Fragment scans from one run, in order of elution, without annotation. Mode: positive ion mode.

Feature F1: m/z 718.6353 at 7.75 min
Product m/z,int
83.087,33
86.094,13
100.114,365
135.121,11
184.073,415
308.291,17
326.289,13
339.291,23
340.294,59
341.290,20
379.285,29
380.294,53
392.283,15
393.300,19
577.513,339
577.544,130
603.528,211
658.474,63
718.625,999

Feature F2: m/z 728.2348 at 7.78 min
Product m/z,int
135.114,23
247.240,21
265.252,22
292.298,30
305.280,23
337.273,21
339.290,999
390.275,462
446.301,30
462.308,42
464.311,24
587.518,31
587.542,236
710.536,40

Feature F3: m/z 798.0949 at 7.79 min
Product m/z,int
250.251,25
262.254,200
263.256,140
264.269,69
280.262,41
587.596,27
599.594,104
602.579,36
604.606,22
616.604,65
617.605,414
618.595,24
618.614,21
635.618,48
779.655,999
780.653,76
798.089,54

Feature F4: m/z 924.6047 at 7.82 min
Product m/z,int
116.969,20
184.072,19
195.035,259
307.298,19
339.289,168
392.290,118
446.329,19
462.295,22
589.553,86
730.571,535
739.652,24
866.658,183
921.670,11
924.600,999

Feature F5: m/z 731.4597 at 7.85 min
Product m/z,int
121.102,27
135.117,33
247.242,25
265.253,45
266.256,35
294.316,73
295.319,67
307.300,102
308.302,124
309.298,26
339.288,999
340.292,952
392.291,782
393.295,774
462.297,117
463.301,140
466.328,36
467.331,44
572.546,32
589.554,94
590.556,759
713.565,127
729.230,53

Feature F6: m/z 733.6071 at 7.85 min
Product m/z,int
184.074,28
266.255,20
294.316,21
295.319,36
307.300,22
308.301,49
309.303,43
310.307,20
339.289,357
340.293,751
341.296,691
342.298,349
392.292,155
393.296,359
394.298,348
395.299,171
463.301,32
464.302,52
465.309,31
590.557,99
591.563,119
592.570,999
715.572,64
731.235,33

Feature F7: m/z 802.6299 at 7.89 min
Product m/z,int
184.074,190
264.269,25
265.271,21
266.282,14
284.295,17
356.351,13
587.594,12
603.588,14
604.596,77
605.603,45
621.599,16
622.610,428
640.621,561
767.655,127
784.653,195
785.664,89
802.638,999

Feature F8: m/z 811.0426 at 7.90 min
Product m/z,int
252.269,61
264.268,355
282.279,84
600.605,65
612.604,370
614.620,74
630.613,907
631.623,37
648.626,123
790.126,22
792.664,999
793.668,72

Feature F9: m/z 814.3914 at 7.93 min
Product m/z,int
86.099,23
125.001,56
184.075,999
185.078,262
795.676,38
796.675,167
812.073,60

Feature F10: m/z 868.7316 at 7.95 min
Product m/z,int
59.064,54
264.269,52
612.605,50
630.615,191
648.626,29
792.667,422
810.677,117
868.727,999

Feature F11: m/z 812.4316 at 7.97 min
Product m/z,int
264.269,163
265.272,144
266.275,46
602.611,21
612.607,27
613.609,66
614.612,141
616.626,25
630.615,76
631.619,196
632.622,426
649.629,24
650.634,65
792.662,24
793.670,154
794.671,999

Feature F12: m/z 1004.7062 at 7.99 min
Product m/z,int
116.969,18
195.036,282
264.269,26
612.603,33
630.614,157
648.631,30
689.641,54
792.662,507
810.600,25
810.675,193
1004.702,999

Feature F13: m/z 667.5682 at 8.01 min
Product m/z,int
59.062,111
266.275,21
284.296,48
292.295,70
293.307,27
613.612,39
631.617,99
648.635,32
648.673,24
649.628,999

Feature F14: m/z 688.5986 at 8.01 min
Product m/z,int
239.234,20
312.238,22
313.272,93
339.290,59
341.304,212
342.308,202
343.311,128
386.277,37
387.281,29
387.308,48
389.304,50
415.340,60
579.535,66
653.565,999
671.558,211

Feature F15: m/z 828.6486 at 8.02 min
Product m/z,int
184.073,105
262.253,25
263.256,20
264.268,59
265.271,36
613.608,81
630.612,120
631.618,262
648.625,681
649.628,39
666.636,999
793.670,718
810.669,204
811.680,462

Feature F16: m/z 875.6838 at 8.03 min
Product m/z,int
184.073,30
689.640,114
690.643,999
817.647,268

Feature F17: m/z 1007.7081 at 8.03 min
Product m/z,int
184.073,133
813.680,999
1007.707,201

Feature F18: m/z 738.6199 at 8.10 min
Product m/z,int
109.103,7
155.108,23
237.224,11
265.259,12
311.268,13
322.219,10
439.343,77
441.363,10
465.353,311
467.370,259
493.390,101
495.407,10
534.385,12
549.487,250
549.515,10
623.496,9
721.590,10
736.254,8
738.615,999

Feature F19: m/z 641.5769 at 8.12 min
Product m/z,int
338.277,33
339.287,157
340.292,377
341.297,420
342.299,267
343.312,46
604.538,59
605.544,51
606.543,999
624.556,95
641.580,492

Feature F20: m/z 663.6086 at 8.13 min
Product m/z,int
119.086,25
131.085,20
133.102,27
171.116,29
185.132,24
189.163,31
203.179,121
204.183,73
259.240,23
269.226,148
270.230,138
285.279,22
287.237,243
288.240,221
341.304,990
342.307,999
361.273,238
362.277,292
628.535,415
646.544,367

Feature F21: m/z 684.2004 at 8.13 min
Product m/z,int
73.049,9
147.064,17
207.033,30
221.084,56
225.043,7
266.999,21
281.051,34
295.100,13
324.982,11
326.972,6
341.017,182
355.069,126
359.036,6
371.099,6
400.981,26
429.087,286
474.999,11
489.064,13
667.172,6
684.199,999

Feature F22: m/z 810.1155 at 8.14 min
Product m/z,int
262.251,194
264.271,42
280.262,21
392.291,32
393.300,29
417.335,70
418.336,92
600.603,22
606.614,65
612.604,120
630.613,438
648.624,70
668.606,36
792.666,999

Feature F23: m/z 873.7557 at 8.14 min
Product m/z,int
184.073,214
687.625,32
688.627,442
694.673,21
815.694,999
842.659,34
856.718,32

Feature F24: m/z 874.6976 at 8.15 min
Product m/z,int
184.073,118
689.638,898
816.642,999

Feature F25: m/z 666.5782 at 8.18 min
Product m/z,int
252.266,24
264.268,137
270.235,20
282.280,48
288.238,30
290.246,22
337.276,35
338.275,56
339.289,45
340.289,21
341.304,52
342.311,62
343.312,125
344.315,81
345.313,26
363.282,25
365.297,25
366.309,47
367.315,48
368.328,44
369.329,41
384.383,24
618.619,36
630.618,148
631.551,296
648.628,999
649.563,195

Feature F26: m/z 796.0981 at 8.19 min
Product m/z,int
59.065,231
131.085,229
184.073,999
264.279,163
407.344,606
575.492,721
603.517,738
655.593,384
778.640,279
778.669,559

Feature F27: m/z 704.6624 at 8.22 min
Product m/z,int
59.063,542
60.064,25
155.009,15
184.074,140
185.080,33
245.222,19
263.242,39
265.253,18
294.317,12
313.275,39
315.287,13
339.291,54
340.290,29
341.303,67
365.262,32
392.283,19
405.296,44
407.312,365
409.327,39
419.251,66
433.333,40
563.544,40
589.540,18
599.497,136
599.524,15
628.606,85
646.623,19
669.614,19
687.503,19
687.534,35
687.558,60
702.302,19
704.660,999

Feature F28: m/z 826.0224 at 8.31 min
Product m/z,int
262.253,138
263.256,83
264.269,22
627.627,116
644.633,62
645.636,417
663.646,44
664.656,26
807.689,999

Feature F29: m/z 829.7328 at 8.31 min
Product m/z,int
184.074,24
252.269,48
253.273,28
264.269,162
265.272,122
282.280,33
384.384,31
385.388,31
618.617,39
619.620,166
630.617,174
631.618,528
632.635,35
633.636,128
648.627,197
649.629,801
666.638,20
667.642,104
794.684,22
809.076,30
810.678,33
811.679,999
812.687,20
813.548,21

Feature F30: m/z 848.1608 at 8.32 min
Product m/z,int
184.074,32
264.269,80
265.272,47
620.623,20
630.615,83
631.622,59
632.622,230
633.636,25
634.638,27
648.626,64
649.633,69
650.632,235
651.644,31
662.615,100
663.625,34
668.652,79
669.655,27
767.144,30
789.614,80
789.681,29
790.633,46
812.682,999
813.689,115
830.696,507
831.701,71
848.165,795

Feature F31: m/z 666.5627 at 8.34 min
Product m/z,int
252.269,59
264.268,289
271.243,22
272.247,32
282.280,39
289.253,58
290.256,73
291.259,33
341.305,199
342.309,387
343.312,217
363.290,131
364.293,269
365.295,198
367.285,71
369.301,134
381.298,48
384.381,22
393.298,83
395.315,162
407.318,79
421.333,44
547.472,92
561.485,144
575.502,103
618.615,77
630.548,23
630.614,257
631.554,700
648.627,999
649.566,454

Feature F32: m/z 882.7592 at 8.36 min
Product m/z,int
59.062,44
184.073,80
195.036,284
196.040,60
311.262,50
337.272,148
339.290,158
367.321,31
421.369,51
423.272,45
423.383,261
441.205,30
449.395,58
453.426,30
523.400,30
535.435,37
591.480,34
597.484,44
644.623,159
683.670,29
684.655,41
684.677,41
685.608,600
701.668,33
702.656,48
703.619,448
739.655,180
806.681,320
822.563,999
822.651,47
824.685,141
847.701,105
864.689,49
864.721,152
864.759,36
879.958,36

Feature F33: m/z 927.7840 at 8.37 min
Product m/z,int
184.074,76
630.615,34
632.636,25
648.624,53
733.556,24
794.684,47
810.682,121
828.698,27
867.626,35
868.674,59
869.678,999

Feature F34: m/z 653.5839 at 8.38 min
Product m/z,int
264.265,23
265.269,72
266.276,30
327.295,35
337.270,63
338.280,62
339.289,151
340.290,149
341.311,23
342.308,28
352.293,31
353.303,165
354.312,167
355.319,63
356.323,56
617.554,29
618.549,999
635.639,303
636.565,98
653.587,517

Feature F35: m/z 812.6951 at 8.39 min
Product m/z,int
252.268,68
264.267,228
282.278,87
368.387,57
444.329,27
602.618,119
614.615,417
616.633,132
630.605,20
632.625,877
634.276,22
650.637,170
792.138,47
794.676,999
795.866,55
795.898,24
796.285,52
796.527,92
796.746,71
796.957,64
810.085,25
812.686,176

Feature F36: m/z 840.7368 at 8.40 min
Product m/z,int
184.073,30
264.268,84
265.272,77
266.276,21
292.299,21
641.642,24
642.639,100
658.644,44
659.649,91
660.653,319
678.663,44
699.623,23
822.705,999

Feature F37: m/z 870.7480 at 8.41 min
Product m/z,int
59.063,78
184.073,44
264.268,76
614.621,75
632.630,284
650.640,48
794.681,616
812.693,178
867.950,29
870.739,999

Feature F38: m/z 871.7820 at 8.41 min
Product m/z,int
59.063,141
184.073,32
264.268,89
265.271,54
614.622,22
615.625,92
632.630,93
633.635,377
651.646,57
656.632,30
674.642,37
794.682,75
795.686,999
812.697,22
813.695,302
836.693,113
854.702,68
868.946,38

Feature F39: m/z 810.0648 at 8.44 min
Product m/z,int
184.075,463
252.291,118
262.254,103
264.270,503
292.297,73
390.279,284
392.293,440
419.353,895
421.369,880
493.388,189
494.390,166
494.406,166
519.428,97
519.448,73
520.444,310
544.380,74
547.466,149
548.477,148
574.476,230
612.597,132
627.552,200
629.587,107
630.617,567
630.655,187
648.623,81
662.585,82
662.605,192
662.630,246
669.614,999
750.576,262
751.520,175
774.653,341
791.632,224
792.634,135
792.665,871
792.701,225

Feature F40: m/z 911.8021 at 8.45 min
Product m/z,int
264.269,104
492.369,83
493.373,100
614.619,83
632.629,383
650.642,50
794.682,999
812.692,511
834.666,58
851.642,49
911.792,512

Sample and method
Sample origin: Mus musculus
Study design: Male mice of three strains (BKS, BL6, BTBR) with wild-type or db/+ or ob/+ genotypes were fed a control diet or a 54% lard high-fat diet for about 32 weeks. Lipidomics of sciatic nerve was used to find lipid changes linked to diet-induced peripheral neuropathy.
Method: QTOF positive mode
Strain: BKS (C57BLKS/J)
Material: sciatic nerve
Genotype: db/+ heterozygote
Treatment: control diet
Time: 36 weeks of age
Study: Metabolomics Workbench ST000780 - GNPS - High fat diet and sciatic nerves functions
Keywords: Metabolomics Workbench, ST000780, MS analysis
Accession: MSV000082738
